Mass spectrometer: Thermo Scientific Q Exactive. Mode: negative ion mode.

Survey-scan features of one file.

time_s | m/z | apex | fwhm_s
733 | 92.006 | 3.1e5 | 3
734 | 185.158 | 6.6e5 | 3
734 | 248.199 | 1.2e5 | 3
734 | 220.950 | 4.7e5 | 6
734 | 134.047 | 4.5e5 | 3
734 | 83.025 | 3.8e5 | 3
734 | 222.946 | 1.4e5 | 6
734 | 247.949 | 1.4e5 | 5
734 | 245.216 | 2.1e5 | 3
734 | 102.046 | 1.3e5 | 36
734 | 243.090 | 1.2e5 | 30
734 | 248.193 | 1.1e5 | 3
735 | 73.020 | 3.4e5 | 2
735 | 290.088 | 1.7e5 | 10
735 | 118.001 | 1.2e5 | 6
735 | 166.997 | 1.1e5 | 7
735 | 218.042 | 1.5e5 | 37
735 | 431.180 | 1.5e5 | 30
735 | 242.052 | 1.0e5 | 44
736 | 83.025 | 3.7e5 | 2
736 | 165.040 | 3.3e5 | 28
736 | 156.027 | 1.6e5 | 17
736 | 91.031 | 8.3e5 | 13
736 | 76.039 | 2.5e5 | 34
736 | 74.999 | 5.3e5 | 15
736 | 135.048 | 1.7e5 | 33
736 | 104.062 | 1.2e5 | 29
736 | 117.038 | 6.4e5 | 13
736 | 179.056 | 5.0e5 | 38
736 | 131.044 | 4.6e5 | 2
736 | 220.950 | 4.2e5 | 3
736 | 134.047 | 4.2e5 | 1
736 | 125.018 | 2.7e5 | 3
736 | 373.164 | 1.3e5 | 29
737 | 183.069 | 6.0e5 | 37
737 | 122.045 | 5.1e5 | 35
737 | 104.034 | 4.4e5 | 38
737 | 250.076 | 3.0e5 | 48
737 | 182.066 | 2.6e5 | 36
737 | 103.022 | 1.6e5 | 33
737 | 153.059 | 1.4e5 | 12
737 | 205.083 | 1.2e5 | 7
737 | 145.062 | 1.1e5 | 8
737 | 166.062 | 7.5e5 | 37
737 | 100.030 | 6.4e5 | 37
737 | 243.081 | 1.1e5 | 25
737 | 220.947 | 5.3e5 | 8
737 | 101.061 | 2.7e5 | 24
737 | 267.079 | 2.6e5 | 42
737 | 183.060 | 1.8e5 | 28
737 | 74.003 | 1.7e5 | 5
737 | 222.942 | 1.7e5 | 5
738 | 148.051 | 4.8e5 | 13
738 | 73.029 | 4.3e5 | 8
738 | 83.025 | 3.8e5 | 3
738 | 135.045 | 2.1e5 | 194
738 | 259.076 | 1.2e5 | 26
738 | 131.044 | 4.5e5 | 3
738 | 219.037 | 9.9e4 | 31
739 | 245.216 | 1.8e5 | 3
739 | 143.023 | 2.4e5 | 44
739 | 185.157 | 7.9e5 | 1
739 | 221.160 | 4.7e5 | 4
739 | 73.020 | 3.9e5 | 3
739 | 120.057 | 1.5e5 | 34
739 | 74.004 | 1.4e5 | 2
739 | 222.946 | 1.3e5 | 2
740 | 223.155 | 1.7e5 | 7
740 | 221.156 | 4.4e5 | 1
740 | 220.945 | 4.2e5 | 2
740 | 244.972 | 2.4e5 | 2
740 | 115.076 | 2.2e5 | 3
741 | 102.056 | 2.8e5 | 13
741 | 266.086 | 2.1e5 | 6
741 | 131.044 | 4.1e5 | 9
741 | 565.228 | 1.8e5 | 44
741 | 414.164 | 1.7e5 | 14
741 | 393.141 | 1.1e5 | 38
741 | 106.041 | 1.0e5 | 2
741 | 185.158 | 7.2e5 | 2
741 | 221.159 | 4.4e5 | 2
741 | 74.044 | 1.7e5 | 6
741 | 223.158 | 1.4e5 | 2
741 | 248.198 | 1.4e5 | 4
741 | 247.949 | 1.1e5 | 1
741 | 105.072 | 1.1e5 | 11
742 | 115.076 | 2.3e5 | 1
742 | 239.077 | 1.9e5 | 37
742 | 184.996 | 7.5e5 | 3
742 | 220.948 | 4.5e5 | 6
742 | 92.006 | 2.7e5 | 3
742 | 74.003 | 1.5e5 | 4
742 | 222.944 | 1.4e5 | 6
742 | 247.945 | 1.4e5 | 10
742 | 118.000 | 1.2e5 | 4
742 | 105.003 | 1.1e5 | 3
742 | 123.005 | 1.0e5 | 4
743 | 221.155 | 3.6e5 | 2
743 | 185.155 | 6.8e5 | 3
743 | 73.020 | 3.3e5 | 8
743 | 248.194 | 1.3e5 | 5
743 | 220.951 | 2.3e5 | 5
743 | 223.155 | 1.3e5 | 8
743 | 309.039 | 9.7e4 | 11
744 | 184.997 | 5.3e5 | 5
744 | 92.007 | 1.9e5 | 5
744 | 244.977 | 1.8e5 | 5
744 | 74.004 | 1.1e5 | 5
744 | 73.029 | 4.3e5 | 4
744 | 244.971 | 1.4e5 | 4
745 | 74.044 | 1.2e5 | 5
745 | 102.056 | 2.8e5 | 2
746 | 227.086 | 2.6e5 | 62
746 | 247.950 | 1.0e5 | 5
746 | 228.081 | 4.2e5 | 22
746 | 112.040 | 1.9e5 | 10
747 | 376.066 | 1.0e5 | 7
747 | 125.018 | 5.2e5 | 24
747 | 114.056 | 3.4e5 | 16
747 | 245.218 | 2.0e5 | 10
748 | 220.945 | 3.1e5 | 6
748 | 156.030 | 2.0e5 | 8
748 | 222.941 | 9.8e4 | 7
749 | 221.161 | 2.0e5 | 2
749 | 106.041 | 1.5e5 | 2
749 | 92.006 | 1.4e5 | 2
750 | 184.997 | 3.6e5 | 3
750 | 220.949 | 2.5e5 | 3
750 | 185.158 | 3.2e5 | 5
752 | 116.972 | 2.5e5 | 51
753 | 98.007 | 2.6e5 | 23
753 | 362.102 | 2.0e5 | 8
753 | 115.076 | 2.2e5 | 76
754 | 253.086 | 1.8e5 | 8
754 | 220.945 | 1.3e5 | 3
754 | 221.155 | 1.2e5 | 2
754 | 224.023 | 6.1e5 | 10
754 | 184.994 | 1.7e5 | 3
756 | 119.947 | 2.4e5 | 16
758 | 152.986 | 1.7e5 | 11
758 | 76.970 | 1.0e5 | 116
761 | 261.067 | 1.2e5 | 15
761 | 144.957 | 1.7e5 | 3
761 | 259.129 | 5.1e5 | 15
762 | 102.056 | 4.3e5 | 27
764 | 144.958 | 2.8e5 | 6
764 | 304.061 | 3.6e5 | 14
764 | 143.107 | 2.6e5 | 126
764 | 166.996 | 1.8e5 | 15
764 | 166.022 | 1.6e5 | 7
765 | 229.991 | 3.1e5 | 14
765 | 330.020 | 2.3e5 | 11
765 | 303.002 | 1.2e5 | 13
766 | 253.086 | 3.1e5 | 8
766 | 147.018 | 2.2e5 | 11
766 | 413.046 | 1.2e5 | 8
766 | 147.021 | 1.2e5 | 11
767 | 491.093 | 1.7e5 | 6
767 | 327.046 | 1.7e5 | 10
767 | 332.992 | 1.5e5 | 7
767 | 513.075 | 1.4e5 | 6
768 | 370.108 | 1.1e5 | 10
768 | 144.959 | 2.2e5 | 7
768 | 78.035 | 1.1e5 | 9
769 | 166.014 | 3.5e5 | 10
770 | 269.002 | 4.5e5 | 10
772 | 225.013 | 1.0e5 | 8
772 | 290.088 | 2.0e5 | 8
772 | 320.073 | 1.1e5 | 9
774 | 254.015 | 1.4e5 | 22
775 | 208.934 | 1.1e5 | 17
776 | 235.953 | 4.6e5 | 20
776 | 309.040 | 3.1e5 | 9
777 | 376.066 | 9.8e4 | 9
778 | 99.006 | 2.4e5 | 63
779 | 161.045 | 4.2e5 | 9
779 | 362.103 | 1.8e5 | 8
780 | 124.010 | 1.3e5 | 8
780 | 243.092 | 1.2e5 | 8
780 | 278.000 | 4.4e5 | 20
780 | 212.067 | 1.7e5 | 11
780 | 114.964 | 1.2e5 | 3
780 | 156.023 | 1.1e5 | 8
782 | 131.046 | 2.3e5 | 10
784 | 224.023 | 5.6e5 | 8
784 | 320.047 | 2.0e5 | 19
784 | 172.958 | 1.2e5 | 36
784 | 190.015 | 1.2e5 | 20
784 | 192.990 | 1.0e5 | 11
786 | 253.086 | 4.5e5 | 7
786 | 152.986 | 2.4e5 | 9
788 | 122.024 | 1.0e5 | 30
790 | 144.957 | 5.2e5 | 9
790 | 229.991 | 4.6e5 | 10
790 | 166.996 | 2.2e5 | 9
790 | 100.991 | 1.3e5 | 9
790 | 139.981 | 1.3e5 | 9
790 | 143.071 | 1.1e5 | 71
791 | 269.002 | 3.9e5 | 10
791 | 332.992 | 3.4e5 | 7
791 | 78.035 | 2.2e5 | 8
791 | 227.936 | 1.8e5 | 9
793 | 277.050 | 2.4e5 | 10
793 | 159.066 | 1.2e5 | 11
793 | 139.984 | 1.0e5 | 12
795 | 134.894 | 5.3e5 | 62
795 | 141.070 | 1.2e5 | 21
795 | 151.018 | 1.1e5 | 19
796 | 83.025 | 7.5e5 | 75
796 | 249.052 | 2.1e5 | 7
796 | 153.981 | 1.7e5 | 9
796 | 99.045 | 1.1e5 | 8
796 | 187.061 | 9.8e4 | 21
797 | 245.114 | 2.2e5 | 14
797 | 200.067 | 2.0e5 | 25
797 | 118.014 | 1.4e5 | 7
798 | 119.976 | 4.5e5 | 22
798 | 198.061 | 4.4e5 | 22
798 | 118.011 | 2.7e5 | 9
798 | 165.040 | 1.9e5 | 27
798 | 398.123 | 1.7e5 | 16
798 | 280.028 | 1.5e5 | 13
798 | 122.975 | 1.3e5 | 24
799 | 72.009 | 8.5e5 | 18
799 | 259.091 | 7.7e5 | 12
799 | 203.028 | 7.6e5 | 12
799 | 304.134 | 2.2e5 | 13
799 | 292.016 | 2.2e5 | 12
799 | 176.009 | 1.8e5 | 13
799 | 237.109 | 1.2e5 | 10
799 | 117.059 | 1.2e5 | 7
799 | 91.050 | 1.1e5 | 15
800 | 200.054 | 7.4e5 | 18
800 | 100.040 | 2.6e5 | 40
800 | 86.025 | 2.0e5 | 27
800 | 374.094 | 1.8e5 | 12
800 | 334.063 | 1.3e5 | 14
800 | 231.087 | 1.1e5 | 13
800 | 260.062 | 1.1e5 | 17
801 | 302.045 | 3.5e5 | 15
801 | 123.902 | 3.3e5 | 38
801 | 116.928 | 1.9e5 | 33
801 | 114.936 | 1.8e5 | 43
801 | 125.900 | 1.5e5 | 17
801 | 119.048 | 1.5e5 | 17
801 | 140.963 | 1.2e5 | 34
803 | 115.040 | 7.3e5 | 59
803 | 132.868 | 4.8e5 | 11
803 | 273.052 | 4.0e5 | 7
803 | 145.050 | 3.7e5 | 11
803 | 148.991 | 2.4e5 | 6
803 | 207.080 | 1.7e5 | 7
803 | 224.803 | 1.7e5 | 11
803 | 136.891 | 1.7e5 | 62
803 | 136.863 | 1.6e5 | 10
803 | 311.109 | 1.5e5 | 13
803 | 226.801 | 1.0e5 | 11
804 | 308.098 | 4.9e5 | 14
804 | 202.072 | 4.2e5 | 8
804 | 231.098 | 4.0e5 | 8
804 | 134.865 | 2.7e5 | 10
804 | 135.030 | 1.7e5 | 30
804 | 356.171 | 1.1e5 | 53
804 | 166.034 | 1.0e5 | 10
804 | 220.119 | 1.0e5 | 10
805 | 118.041 | 3.3e5 | 53
805 | 118.093 | 1.8e5 | 21
805 | 211.083 | 1.4e5 | 8
805 | 100.004 | 1.1e5 | 40
805 | 250.981 | 1.0e5 | 14
806 | 202.025 | 2.4e5 | 40
806 | 331.071 | 1.3e5 | 10
806 | 171.066 | 1.2e5 | 19
806 | 136.991 | 1.1e5 | 13
808 | 170.046 | 5.3e5 | 8
808 | 207.073 | 1.4e5 | 14
808 | 100.077 | 1.3e5 | 7
808 | 273.034 | 1.2e5 | 6
809 | 244.113 | 6.5e5 | 68
809 | 316.140 | 1.7e5 | 7
809 | 230.039 | 1.5e5 | 6
809 | 275.113 | 1.4e5 | 11
809 | 79.957 | 1.4e5 | 25
810 | 256.082 | 6.2e5 | 7
810 | 259.057 | 2.1e5 | 18
810 | 286.102 | 1.6e5 | 6
810 | 208.057 | 1.1e5 | 6
811 | 784.149 | 8.4e5 | 9
811 | 250.992 | 6.6e5 | 6
811 | 174.040 | 4.2e5 | 6
811 | 99.009 | 3.0e5 | 9
811 | 313.113 | 2.6e5 | 7
811 | 336.050 | 2.5e5 | 13
811 | 111.020 | 2.0e5 | 113
811 | 290.124 | 2.0e5 | 12
811 | 302.124 | 1.6e5 | 10
811 | 193.065 | 1.4e5 | 9
811 | 138.970 | 1.3e5 | 9
812 | 288.109 | 7.3e5 | 10
812 | 367.056 | 6.0e5 | 7
812 | 347.102 | 4.2e5 | 12
812 | 227.065 | 3.5e5 | 12
812 | 231.062 | 3.2e5 | 8
812 | 130.998 | 2.9e5 | 19
812 | 355.018 | 2.3e5 | 5
812 | 103.040 | 2.2e5 | 16
812 | 85.029 | 1.4e5 | 23
812 | 189.088 | 1.3e5 | 10
812 | 522.027 | 1.1e5 | 5
813 | 555.977 | 7.4e5 | 7
813 | 471.082 | 4.5e5 | 9
813 | 177.040 | 3.7e5 | 8
813 | 136.024 | 3.7e5 | 4
813 | 92.975 | 3.5e5 | 41
813 | 191.019 | 2.3e5 | 31
813 | 324.050 | 1.6e5 | 9
813 | 167.011 | 1.4e5 | 10
813 | 260.071 | 1.3e5 | 10
813 | 376.136 | 1.3e5 | 7
813 | 156.027 | 1.2e5 | 13
813 | 285.084 | 1.1e5 | 9
813 | 191.056 | 1.0e5 | 22
815 | 145.005 | 5.0e5 | 14
815 | 664.116 | 3.9e5 | 9
815 | 166.084 | 2.8e5 | 7
815 | 438.082 | 2.8e5 | 11
815 | 74.045 | 2.4e5 | 10
815 | 258.073 | 1.9e5 | 10
815 | 314.097 | 1.7e5 | 7
815 | 261.073 | 1.7e5 | 8
815 | 205.071 | 1.4e5 | 10
815 | 286.050 | 1.4e5 | 11
815 | 291.131 | 1.2e5 | 9
815 | 109.040 | 1.1e5 | 15
815 | 171.077 | 9.9e4 | 10
815 | 270.073 | 9.8e4 | 6
817 | 249.055 | 7.3e5 | 10
817 | 236.987 | 6.3e5 | 14
817 | 72.993 | 4.3e5 | 9
817 | 279.034 | 2.4e5 | 15
817 | 165.948 | 2.4e5 | 14
817 | 101.072 | 2.1e5 | 13
817 | 74.004 | 2.0e5 | 14
817 | 337.057 | 1.7e5 | 11
817 | 235.991 | 1.6e5 | 12
817 | 229.011 | 1.5e5 | 7
818 | 262.093 | 4.0e5 | 11
818 | 394.135 | 3.9e5 | 10
818 | 635.143 | 3.5e5 | 10
818 | 808.117 | 2.9e5 | 10
818 | 382.100 | 2.4e5 | 10
818 | 245.046 | 2.3e5 | 11
818 | 383.114 | 2.2e5 | 11
818 | 611.144 | 2.0e5 | 15
818 | 125.035 | 1.9e5 | 14
818 | 595.203 | 1.5e5 | 8
818 | 107.025 | 1.0e5 | 12
820 | 193.035 | 8.6e5 | 17
820 | 386.033 | 7.5e5 | 8
820 | 199.055 | 6.5e5 | 10
820 | 275.022 | 5.0e5 | 11
820 | 154.062 | 4.3e5 | 5
820 | 104.069 | 3.6e5 | 13
820 | 267.072 | 3.0e5 | 8
820 | 128.081 | 2.8e5 | 11
820 | 102.088 | 2.6e5 | 10
820 | 131.046 | 2.1e5 | 21
820 | 475.112 | 2.0e5 | 10
820 | 920.242 | 1.9e5 | 6
820 | 228.099 | 1.8e5 | 11
820 | 94.972 | 1.5e5 | 52
820 | 116.035 | 1.4e5 | 48
820 | 127.990 | 1.4e5 | 13
820 | 268.049 | 1.3e5 | 6
820 | 143.046 | 1.3e5 | 13
820 | 289.177 | 1.2e5 | 8
820 | 260.088 | 1.2e5 | 13
820 | 455.096 | 1.1e5 | 7
820 | 196.045 | 1.1e5 | 8
821 | 246.042 | 7.4e5 | 13
821 | 288.066 | 6.9e5 | 8
821 | 308.992 | 6.6e5 | 10
821 | 147.043 | 5.9e5 | 10
821 | 168.027 | 5.7e5 | 11
821 | 254.078 | 3.8e5 | 8
821 | 228.049 | 2.8e5 | 10
821 | 315.080 | 2.7e5 | 11
821 | 306.909 | 2.6e5 | 10
821 | 293.099 | 2.5e5 | 8
821 | 106.039 | 1.9e5 | 18
821 | 210.088 | 1.8e5 | 10
821 | 280.013 | 1.5e5 | 11
821 | 228.036 | 1.5e5 | 11
821 | 402.164 | 1.4e5 | 8
821 | 160.007 | 1.4e5 | 7
821 | 114.964 | 1.3e5 | 10
821 | 177.033 | 1.3e5 | 7
821 | 84.045 | 1.1e5 | 12
821 | 129.032 | 1.0e5 | 7
821 | 150.002 | 9.7e4 | 18
